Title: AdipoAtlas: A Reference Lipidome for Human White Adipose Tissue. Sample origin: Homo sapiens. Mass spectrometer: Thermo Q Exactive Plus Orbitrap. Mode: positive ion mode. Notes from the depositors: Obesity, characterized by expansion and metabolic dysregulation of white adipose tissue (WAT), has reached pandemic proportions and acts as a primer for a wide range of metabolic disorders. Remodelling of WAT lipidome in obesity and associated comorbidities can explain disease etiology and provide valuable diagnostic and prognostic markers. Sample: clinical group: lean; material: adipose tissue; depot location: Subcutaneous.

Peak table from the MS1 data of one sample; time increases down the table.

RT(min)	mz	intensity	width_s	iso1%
15.30	732.544	6.2e5	19	-
15.31	677.559	8.3e5	15	-
15.31	164.921	6.5e5	53	-
15.32	103.956	1.4e6	22	-
15.32	223.096	1.0e6	15	-
15.34	752.520	5.9e5	20	-
15.35	100.076	6.0e6	3	-
15.36	159.011	1.7e6	11	-
15.37	218.129	2.8e6	6	-
15.37	121.966	7.4e5	49	-
15.38	214.085	1.4e6	11	-
15.38	159.030	9.3e5	12	-
15.40	146.980	4.5e6	18	-
15.41	102.092	3.5e6	66	-
15.41	218.129	3.1e6	4	-
15.41	186.044	6.9e5	84	-
15.43	846.522	6.4e5	16	43
15.44	807.572	4.1e6	16	28
15.44	778.535	1.3e6	17	33
15.44	691.565	9.5e5	13	-
15.44	184.073	8.3e5	7	-
15.44	428.365	7.8e5	10	-
15.47	214.095	1.2e6	13	-
15.47	223.096	9.0e5	7	-
15.48	828.551	1.2e6	15	46
15.48	712.544	1.0e6	10	-
15.48	184.073	8.1e5	9	-
15.48	523.376	7.4e5	10	35
15.49	507.402	2.7e6	12	32
15.49	467.409	9.2e5	10	-
15.50	502.446	5.7e5	12	36
15.51	711.541	2.4e6	12	-
15.53	141.000	5.0e6	4	-
15.53	159.030	1.0e6	7	8
15.56	660.470	5.2e5	10	104
15.57	159.011	1.7e6	4	-
15.58	146.980	4.4e6	12	-
15.58	533.418	4.3e6	11	-
15.58	114.092	1.3e6	38	-
15.58	549.392	1.1e6	12	-
15.58	493.425	1.1e6	12	29
15.59	177.055	1.9e6	24	-
15.60	141.000	4.6e6	15	-
15.60	528.462	1.5e6	13	-
15.60	160.023	7.1e5	22	-
15.60	662.532	5.9e5	11	38
15.61	534.421	1.4e6	12	-
15.63	214.095	1.2e6	10	-
15.65	516.475	6.0e5	9	41
15.66	802.535	1.1e6	13	54
15.69	494.493	9.6e5	10	33
15.69	449.396	6.0e5	11	33
15.70	660.516	8.2e5	9	38
15.70	103.956	1.2e6	4	-
15.71	805.554	6.1e5	15	-
15.72	1216.750	6.9e5	6	49
15.72	432.387	6.2e5	10	-
15.73	214.084	1.6e6	23	-
15.75	872.538	5.6e5	12	52
15.76	177.055	1.8e6	10	-
15.76	804.551	1.2e6	13	-
15.76	1199.773	8.7e5	7	90
15.76	1215.747	7.7e5	7	-
15.77	1194.818	2.2e6	10	-
15.77	114.092	1.3e6	7	-
15.77	214.095	1.1e6	12	-
15.78	103.956	1.3e6	6	-
15.78	544.457	5.5e5	11	-
15.79	1195.821	2.0e6	8	40
15.79	177.055	1.8e6	3	-
15.79	160.023	6.3e5	8	-
15.80	214.084	1.4e6	8	-
15.82	165.091	5.7e6	3	-
15.83	146.980	4.2e6	9	-
15.83	468.336	1.1e6	17	36
15.83	284.295	5.6e5	24	-
15.83	177.055	1.9e6	7	-
15.83	453.366	1.7e6	12	-
15.83	719.569	1.5e6	11	49
15.83	718.538	1.2e6	16	38
15.84	769.556	5.5e5	13	-
15.87	141.000	4.9e6	3	-
15.87	215.089	1.6e6	18	-
15.88	445.367	5.0e6	10	27
15.88	452.362	4.7e6	15	-
15.88	212.074	2.1e6	26	-
15.88	149.023	2.0e6	95	-
15.88	768.553	1.1e6	10	-
15.88	533.329	5.3e5	11	-
15.89	559.433	5.6e6	12	38
15.89	519.441	3.5e6	10	38
15.89	758.559	1.4e6	22	-
15.89	575.407	1.2e6	15	37
15.89	137.096	6.9e5	11	-
15.89	118.065	2.2e6	32	-
15.89	103.956	1.3e6	9	-
15.89	232.120	9.3e5	260	-
15.91	1024.677	7.1e5	11	-
15.92	257.211	6.0e5	11	19
15.94	199.189	2.0e6	145	-
15.96	146.980	4.0e6	5	-
15.97	214.084	1.6e6	11	-
15.98	177.055	1.8e6	4	-
15.98	160.023	6.2e5	6	-
15.99	146.980	4.1e6	2	-
15.99	149.023	1.9e6	15	-
15.99	786.524	5.9e5	11	-
16.02	177.055	2.0e6	18	-
16.02	532.470	1.5e6	8	33
16.02	511.491	7.6e5	11	-
16.03	114.092	1.4e6	15	-
16.03	585.449	6.5e5	8	39
16.04	159.011	1.7e6	40	-
16.04	492.477	1.2e6	10	36
16.05	146.980	3.9e6	3	-
16.05	103.956	1.3e6	24	-
16.05	413.377	1.2e6	9	31
16.06	757.556	5.5e6	21	-
16.06	759.587	5.4e6	6	46
16.06	764.542	3.7e6	4	41
16.06	510.488	2.5e6	9	-
16.06	742.561	2.5e6	6	40
16.06	164.013	1.0e6	66	-
16.06	691.575	9.5e5	8	43
16.06	647.539	7.9e5	11	-
16.07	808.579	5.4e6	17	55
16.07	339.289	3.5e6	5	22
16.07	184.073	2.6e6	2	-
16.07	368.388	2.3e6	10	-
16.07	580.493	2.2e6	9	37
16.07	551.503	1.1e6	5	45
16.07	569.541	1.1e6	5	-
16.07	797.529	8.2e5	8	46
16.07	716.566	5.8e5	9	53
16.07	792.574	5.7e5	6	40
16.07	196.170	5.7e5	929	-
16.08	125.986	1.0e6	48	-
16.08	775.547	7.5e5	9	-
16.08	125.000	6.1e5	2	-
16.09	236.071	1.1e6	8	-
16.09	223.096	1.0e6	74	-
16.09	371.358	5.4e5	12	-
16.09	160.023	7.3e5	10	-
16.10	740.558	4.4e6	9	39
16.10	770.569	1.9e6	12	-
16.10	746.560	8.5e5	9	-
16.10	810.591	7.0e5	9	28
16.10	766.534	5.5e5	5	-
16.11	862.624	8.2e5	10	-
16.11	166.011	5.3e5	58	-
16.12	369.392	6.5e5	10	-
16.12	739.526	6.1e5	9	-
16.12	794.568	5.3e5	19	53
16.14	371.264	1.7e6	9	17
16.14	724.220	5.7e5	6	68
16.15	146.980	3.3e6	6	-
16.15	722.547	2.3e6	9	-
16.15	214.084	1.5e6	15	-
16.15	771.572	1.1e6	10	-
16.15	884.606	8.7e5	8	66
16.15	104.107	5.2e5	7	-
16.15	141.000	4.3e6	4	-
16.16	536.504	3.3e6	12	37
16.16	175.891	1.1e6	5	-
16.16	558.485	1.0e6	10	54
16.16	371.766	8.9e5	7	-
16.17	125.000	2.5e6	5	-
16.17	727.060	6.3e5	12	-
16.18	102.092	3.2e6	3	10
16.18	757.042	7.0e5	9	-
16.19	723.049	1.9e6	9	73
16.19	149.023	1.8e6	3	-
16.19	518.493	1.4e6	10	35
16.19	809.578	8.6e5	8	-
16.19	1107.824	5.3e5	8	-
16.20	832.584	6.0e6	13	51
16.20	828.551	1.9e6	17	55
16.20	1077.843	1.7e6	9	19
16.20	175.891	1.5e6	4	-
16.20	742.534	1.4e6	15	-
16.20	858.600	9.0e5	12	-
16.20	1428.625	7.7e5	8	-
16.20	1073.831	5.7e5	7	123
16.20	176.142	5.5e5	12	-
16.21	445.367	7.7e5	13	-
16.21	723.885	7.4e5	5	-
16.21	766.563	7.7e5	10	-
16.22	726.057	4.2e6	12	-
16.22	1076.840	1.7e6	9	118
16.23	1429.127	2.1e6	8	49
16.23	1417.628	5.6e5	5	-
16.24	146.980	3.6e6	2	-
16.24	118.065	2.0e6	4	-
16.24	1078.345	8.0e5	9	-
16.25	214.085	1.2e6	10	-
16.25	704.552	7.9e5	7	-
16.27	114.092	1.3e6	12	-
16.27	791.577	1.0e6	18	-
16.27	741.655	6.9e5	12	-
16.28	212.074	2.1e6	22	-
16.28	214.084	1.4e6	4	-
16.28	766.538	5.3e5	13	-
16.29	765.561	3.4e6	13	-
16.29	741.530	3.1e6	15	-
16.29	761.632	2.3e6	12	-
16.29	1428.124	2.1e6	8	-
16.29	790.574	1.9e6	17	-
16.29	1441.214	1.3e6	9	96
16.29	175.891	9.1e5	6	-
16.29	1409.104	8.4e5	8	-
16.29	526.293	5.9e5	13	-
16.29	545.307	5.3e5	12	-
16.30	149.023	2.0e6	9	-
16.30	361.273	9.6e5	13	33
16.31	118.065	2.0e6	5	-
16.31	159.011	1.7e6	6	-
16.32	214.084	1.6e6	18	-
16.32	105.954	5.9e5	19	-
16.33	214.085	1.4e6	5	-
16.34	703.607	1.1e6	3	-
16.34	1410.108	7.1e5	8	55
16.34	762.634	5.7e5	10	-
16.36	760.628	5.5e6	11	-
16.36	146.980	3.6e6	12	-
16.36	102.092	2.6e6	9	-
16.36	728.519	2.5e6	10	36
16.36	793.543	2.4e6	10	46
16.36	544.303	1.9e6	13	-
16.36	737.640	1.6e6	11	-
16.36	1435.120	8.2e5	8	95
16.36	743.092	6.8e5	10	80
16.37	214.095	1.5e6	24	-
16.37	727.539	5.7e5	3	-
16.39	159.011	1.8e6	27	-
16.41	177.055	1.9e6	35	-
16.41	740.046	8.7e5	8	48
16.41	764.522	5.8e5	7	49
16.41	118.065	2.1e6	4	-
16.41	103.956	1.2e6	23	-
16.41	751.571	1.2e6	12	44
16.41	823.525	5.3e5	9	-
16.44	822.522	9.2e5	10	-
16.45	770.509	7.0e5	9	47
16.45	765.053	5.7e5	8	-
16.47	149.023	1.7e6	13	-
16.47	731.596	1.4e6	13	35
16.47	782.605	7.9e5	4	46
16.47	732.587	6.0e5	6	-
16.47	684.823	5.4e5	5	63
16.48	114.092	1.3e6	9	-
16.48	214.095	1.2e6	4	-
16.49	740.558	3.3e6	16	-
16.49	102.092	2.6e6	12	-
16.49	792.589	1.4e6	13	-
16.49	756.540	6.8e5	15	-
16.52	730.593	5.3e6	13	-
16.52	735.562	2.5e6	13	18
16.52	741.561	1.8e6	15	-
16.52	782.606	1.1e6	3	53
16.52	722.511	1.1e6	12	50
16.52	779.543	7.4e5	11	115
16.52	195.640	6.5e5	4	-
16.52	748.527	6.2e5	11	-
16.52	793.592	5.7e5	13	-
16.53	766.574	2.5e6	16	48
16.53	782.531	1.6e6	11	48
16.53	606.509	6.9e5	13	47
16.54	141.000	4.3e6	3	-
16.56	782.606	1.7e6	7	49
16.58	830.566	3.9e6	12	-
16.58	805.052	1.0e6	9	-
16.58	904.590	9.0e5	10	70
16.59	627.534	1.6e6	10	51
16.59	872.538	1.4e6	12	57
16.59	700.572	7.4e5	10	-
16.59	195.640	6.8e5	8	-
16.59	817.558	6.7e5	7	103
16.59	732.587	5.7e5	4	-
16.60	144.982	5.7e6	6	-
16.60	114.092	1.2e6	21	-
16.60	820.524	1.1e6	10	54
16.60	520.303	7.1e5	10	29
16.60	831.569	2.1e6	11	-
16.61	141.000	4.6e6	4	-
16.61	146.980	2.4e6	3	-
16.61	214.084	1.4e6	12	-
16.61	214.085	1.2e6	6	-
16.61	887.563	6.5e5	9	56
16.63	718.594	7.0e5	12	25
16.63	579.515	6.0e5	5	-
16.64	160.023	7.3e5	35	-
16.65	141.000	3.9e6	3	-
16.65	146.980	2.8e6	16	-
16.65	118.065	2.1e6	3	-
16.66	792.551	1.2e6	9	73
16.66	655.138	5.4e5	11	-
16.67	189.640	7.7e5	4	-
16.69	835.603	2.5e6	13	-
16.69	578.512	1.2e6	10	-
16.69	759.608	1.0e6	5	-
16.69	520.436	5.2e5	11	-
16.70	717.590	1.3e6	14	-
16.71	102.092	3.1e6	7	-
16.72	141.000	4.2e6	4	-
16.73	784.621	9.2e5	3	-
16.73	836.605	7.0e5	13	-
16.75	834.600	4.3e6	16	-
16.75	189.891	6.8e5	14	-
16.75	1336.073	5.3e5	12	-
16.76	770.061	8.1e5	6	-
16.76	655.473	5.2e5	16	61
16.77	740.522	2.2e6	10	41
16.77	189.640	1.6e6	8	13
16.77	766.537	1.5e6	9	55
16.77	632.525	7.7e5	9	-
16.78	610.184	1.1e6	11	-
16.78	1159.331	8.0e5	5	116
16.78	1172.339	6.0e5	6	-
16.79	790.574	3.9e6	14	47
16.79	707.597	3.9e6	14	20
16.79	1463.151	1.3e6	10	76
16.80	141.000	4.5e6	3	-
16.80	214.084	1.2e6	11	-
16.81	118.065	2.3e6	11	-
16.81	788.597	6.3e5	13	-
16.81	214.082	5.3e5	5	-
16.83	149.023	1.6e6	14	-
16.83	1159.833	8.6e5	15	-
16.83	769.559	7.2e5	9	-
16.84	102.092	2.0e6	4	-
16.84	1173.343	6.3e5	8	-
16.85	141.000	4.2e6	3	-
16.85	214.084	1.5e6	11	-
16.85	816.590	8.1e5	12	-
16.85	784.546	5.8e5	6	-
16.86	184.073	6.0e6	8	-
16.86	398.762	5.2e5	20	-
16.87	781.052	1.8e6	18	25
16.87	1172.840	8.5e5	9	-
16.87	165.091	6.6e5	15	-
16.89	144.982	5.8e6	2	-
16.89	118.065	1.9e6	4	-
16.89	793.558	1.2e6	18	-
16.90	758.540	1.2e6	5	-
16.90	429.372	7.4e5	16	-
16.91	141.000	4.9e6	4	-
16.91	149.023	1.9e6	21	-
16.92	214.084	1.6e6	8	-
16.92	232.119	8.7e5	26	-
16.93	199.189	1.6e6	16	-
16.93	214.095	1.4e6	34	-
16.94	806.566	6.1e6	39	-
16.94	146.980	3.5e6	13	-
16.94	727.572	3.5e6	12	47
16.94	848.538	2.9e6	10	54
16.94	796.524	1.6e6	22	48
16.94	794.060	1.3e6	13	49
16.94	743.541	6.1e5	15	47
16.95	874.553	9.3e5	15	58
16.95	822.540	6.1e5	13	58
16.96	716.522	1.6e6	11	48
16.98	535.433	1.0e6	7	40
16.99	742.537	1.2e6	12	-
16.99	496.444	9.6e5	9	22
16.99	562.452	8.7e5	8	-
16.99	531.481	7.5e5	12	-
17.02	495.440	2.3e6	11	-
17.03	561.449	2.3e6	10	-
17.04	530.478	2.0e6	11	-
17.04	701.409	5.5e5	13	48
17.04	818.605	2.1e6	25	55
17.04	212.074	2.0e6	34	-
17.04	739.571	7.4e5	10	50
17.04	778.072	7.3e5	7	121
17.04	285.242	6.8e5	12	-
17.05	521.456	6.1e6	12	37
17.05	690.543	3.9e6	12	41
17.05	685.435	2.2e6	12	41
17.05	748.527	2.1e6	9	46
17.05	177.055	1.9e6	11	-
17.05	774.542	7.2e5	9	57
17.07	257.211	6.6e5	10	-
17.08	753.648	1.2e6	8	44
17.08	719.596	7.6e5	11	-
17.08	539.467	5.3e5	12	-
17.10	141.000	4.8e6	3	-
17.11	214.084	1.6e6	10	-
17.11	753.577	1.3e6	13	-
17.11	708.511	3.6e6	10	43
17.11	751.600	5.7e5	12	-
17.12	214.095	1.3e6	8	-
17.12	791.080	8.1e5	11	-
17.12	722.560	8.0e5	12	-
17.12	757.624	7.2e5	13	-
17.13	214.085	1.3e6	13	-
17.14	682.486	1.5e6	10	14
17.14	1342.927	7.9e5	9	107
17.14	710.518	5.8e5	9	-
17.15	184.073	4.7e6	7	-
17.15	102.092	4.5e6	4	-
